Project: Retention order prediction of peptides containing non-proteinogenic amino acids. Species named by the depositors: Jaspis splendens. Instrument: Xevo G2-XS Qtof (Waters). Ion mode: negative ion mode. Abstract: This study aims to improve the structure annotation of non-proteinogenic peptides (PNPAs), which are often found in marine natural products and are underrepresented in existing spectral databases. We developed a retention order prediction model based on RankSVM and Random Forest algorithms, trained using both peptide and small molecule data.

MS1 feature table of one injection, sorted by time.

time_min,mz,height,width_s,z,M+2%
12.62,218.829,3.4e2,1,-,-
12.62,244.853,2.8e2,1,-,-
12.62,182.989,3.6e2,3,-,-
12.63,216.858,3.5e2,0,-,-
12.63,185.863,3.5e2,1,-,-
12.64,145.923,3.8e2,1,-,-
12.64,284.786,3.2e2,1,-,-
12.64,236.816,3.3e2,1,1,-
12.64,125.930,3.3e2,1,-,-
12.64,384.707,4.3e2,1,-,-
12.65,142.930,3.1e2,2,-,-
12.65,102.937,3.7e2,2,-,-
12.65,145.927,5.1e2,2,-,-
12.65,229.854,2.7e2,1,-,-
12.65,713.179,2.7e2,1,-,-
12.66,216.854,4.7e2,2,-,-
12.66,236.816,3.2e2,1,-,-
12.66,202.857,6.0e2,3,-,-
12.66,244.848,3.9e2,3,-,-
12.66,218.825,2.8e2,2,-,-
12.67,383.710,6.2e2,2,-,-
12.67,187.941,3.0e2,3,-,-
12.67,638.167,3.3e2,1,-,-
12.67,185.868,2.9e2,1,-,-
12.67,383.717,4.6e2,1,-,-
12.67,182.988,3.1e2,1,-,-
12.67,106.041,3.1e2,1,-,-
12.67,300.780,2.9e2,1,-,-
12.68,145.927,5.0e2,2,-,-
12.68,235.821,3.1e2,1,-,-
12.68,637.158,2.8e2,1,-,-
12.68,202.862,4.0e2,1,-,-
12.68,231.931,3.1e2,1,-,-
12.69,216.854,5.4e2,1,-,-
12.69,98.946,4.5e2,1,-,-
12.69,114.936,2.8e2,1,-,-
12.69,182.991,3.9e2,0,-,-
12.69,377.278,2.7e2,1,-,-
12.70,244.850,3.5e2,1,-,-
12.70,199.862,2.9e2,1,-,-
12.70,202.860,4.1e2,1,-,-
12.71,134.895,3.1e2,2,-,-
12.71,106.041,4.1e2,1,-,-
12.71,145.924,5.2e2,1,-,-
12.71,231.931,3.3e2,1,-,-
12.72,99.934,3.6e2,1,-,-
12.72,485.290,3.5e2,2,-,-
12.72,146.926,2.8e2,1,-,-
12.72,234.815,3.4e2,1,-,-
12.73,234.823,4.6e2,2,-,-
12.73,228.849,5.3e2,1,-,-
12.74,199.857,4.3e2,1,-,-
12.74,106.040,3.9e2,1,-,-
12.74,234.831,3.9e2,1,-,-
12.74,187.942,3.4e2,2,-,-
12.74,117.925,3.7e2,1,-,-
12.74,184.865,5.5e2,2,-,-
12.75,199.851,3.7e2,1,-,-
12.75,145.933,3.1e2,1,-,-
12.75,142.931,2.8e2,0,-,-
12.75,134.897,4.2e2,1,-,-
12.75,182.991,4.6e2,1,-,-
12.76,311.172,6.3e2,1,-,-
12.76,113.939,4.8e2,0,-,-
12.76,503.800,5.7e2,1,-,-
12.76,391.872,5.4e2,1,-,-
12.76,117.928,5.0e2,1,-,-
12.76,370.794,4.6e2,0,-,-
12.76,213.862,4.5e2,1,-,-
12.76,185.926,3.9e2,1,-,-
12.76,134.893,3.2e2,1,-,-
12.76,114.935,2.7e2,1,-,-
12.77,453.807,5.5e2,1,-,-
12.77,232.930,4.7e2,1,-,-
12.77,142.943,4.3e2,2,-,-
12.77,453.791,6.2e2,1,-,-
12.77,566.733,6.0e2,1,-,-
12.77,174.866,6.0e2,1,-,-
12.77,353.865,5.0e2,1,-,-
12.77,85.945,4.2e2,1,-,-
12.77,542.725,3.7e2,1,-,-
12.77,466.796,3.5e2,2,-,-
12.77,486.793,3.3e2,1,-,-
12.77,494.775,3.2e2,1,-,-
12.77,429.804,3.1e2,1,-,-
12.77,429.787,2.9e2,1,-,-
12.77,551.746,2.8e2,1,-,-
12.77,422.803,2.8e2,1,-,-
12.77,162.884,6.0e2,1,-,-
12.77,568.728,5.5e2,1,-,-
12.77,636.720,5.3e2,1,-,-
12.77,466.805,4.7e2,1,-,-
12.77,339.865,4.1e2,1,-,-
12.77,102.948,3.7e2,1,-,-
12.77,658.666,3.7e2,1,-,-
12.77,662.657,2.9e2,1,-,-
12.77,547.731,2.7e2,1,-,-
12.77,573.737,5.8e2,1,-,-
12.77,640.720,5.4e2,1,1,-
12.77,298.862,5.4e2,1,-,-
12.77,117.935,4.6e2,1,-,-
12.77,538.734,4.5e2,2,-,-
12.77,343.855,4.5e2,1,-,-
12.77,194.928,4.3e2,1,-,-
12.77,568.717,4.2e2,1,1,-
12.77,101.951,4.1e2,1,-,-
12.77,552.735,3.9e2,1,-,-
12.77,562.722,3.4e2,1,-,-
12.77,603.721,3.4e2,1,-,-
12.77,434.810,3.3e2,1,-,-
12.77,164.879,3.3e2,1,-,-
12.77,577.735,3.2e2,1,-,-
12.77,605.725,2.8e2,1,-,-
12.77,461.801,2.8e2,1,-,-
12.77,148.941,6.2e2,1,-,-
12.77,146.940,6.0e2,1,-,-
12.77,232.941,4.9e2,2,-,-
12.77,438.797,4.7e2,1,-,-
12.77,302.872,3.2e2,1,-,-
12.77,130.936,2.9e2,2,-,-
12.77,653.660,2.7e2,1,-,-
12.77,575.727,6.1e2,1,-,-
12.77,363.881,5.0e2,3,-,-
12.77,176.864,4.6e2,1,-,-
12.77,660.656,4.3e2,1,-,-
12.77,194.923,4.0e2,1,-,-
12.77,366.786,3.9e2,1,-,-
12.77,345.876,3.6e2,1,-,-
12.77,309.860,3.2e2,1,-,-
12.77,346.847,3.1e2,1,-,-
12.77,323.868,3.1e2,1,-,-
12.78,429.798,5.8e2,1,-,-
12.78,145.941,5.3e2,1,-,-
12.78,337.868,4.7e2,1,-,-
12.78,338.862,4.1e2,1,-,-
12.78,660.668,3.6e2,1,-,-
12.78,323.883,3.2e2,1,-,-
12.78,306.864,5.6e2,1,-,-
12.78,422.794,4.7e2,1,-,-
12.78,203.936,4.5e2,1,-,-
12.78,564.718,4.3e2,1,-,-
12.78,173.892,4.1e2,1,-,-
12.78,331.786,3.6e2,1,-,-
12.78,85.949,3.5e2,2,-,-
12.78,465.796,2.9e2,2,-,-
12.78,352.876,2.8e2,1,-,-
12.78,136.893,2.7e2,1,-,-
12.78,158.931,2.7e2,3,-,-
12.78,437.803,3.2e2,1,-,-
12.78,176.859,3.5e2,1,-,-
12.78,346.859,3.1e2,1,-,-
12.78,447.812,2.8e2,1,-,-
12.78,306.872,5.7e2,1,-,-
12.78,186.934,4.8e2,2,-,-
12.78,427.787,4.1e2,1,-,-
12.79,101.941,5.4e2,1,-,-
12.79,174.872,3.9e2,1,-,-
12.79,117.928,5.8e2,1,-,-
12.79,549.743,3.5e2,1,-,-
12.79,307.878,3.3e2,1,-,-
12.79,145.933,3.3e2,1,-,-
12.79,257.854,5.1e2,1,-,-
12.79,169.877,3.4e2,2,-,-
12.79,115.922,3.2e2,1,-,-
12.79,229.939,3.1e2,0,-,-
12.80,144.954,3.0e2,1,-,-
12.80,113.943,2.8e2,2,-,-
12.80,146.942,4.7e2,1,-,-
12.80,464.802,3.8e2,1,-,-
12.80,217.886,6.1e2,1,-,-
12.80,213.868,5.4e2,2,-,-
12.80,142.944,4.5e2,1,-,-
12.80,370.793,3.3e2,1,-,-
12.80,186.940,3.2e2,1,-,-
12.80,101.940,4.9e2,0,-,-
12.80,351.870,4.8e2,0,-,-
12.80,300.871,4.3e2,1,-,-
12.80,344.888,3.1e2,1,-,-
12.80,102.930,5.1e2,1,-,-
12.80,158.941,2.8e2,1,-,-
12.80,190.935,2.8e2,1,-,-
12.81,303.874,3.8e2,1,-,-
12.81,159.952,4.1e2,1,-,-
12.81,295.832,3.2e2,1,-,-
12.82,159.946,5.5e2,3,-,-
12.82,300.878,2.7e2,1,-,-
12.82,307.863,6.3e2,1,-,-
12.82,317.874,2.8e2,2,-,-
12.82,117.930,6.3e2,1,-,-
12.82,390.882,5.3e2,1,-,-
12.82,213.874,4.0e2,1,-,-
12.82,146.934,5.6e2,1,-,-
12.83,104.926,2.9e2,1,-,-
12.83,423.797,3.0e2,1,-,-
12.83,213.865,4.9e2,1,-,-
12.83,304.865,3.1e2,1,-,-
12.84,189.947,3.2e2,2,-,-
12.84,104.928,2.9e2,1,-,-
12.85,141.941,4.9e2,1,-,-
12.85,113.941,4.9e2,1,-,-
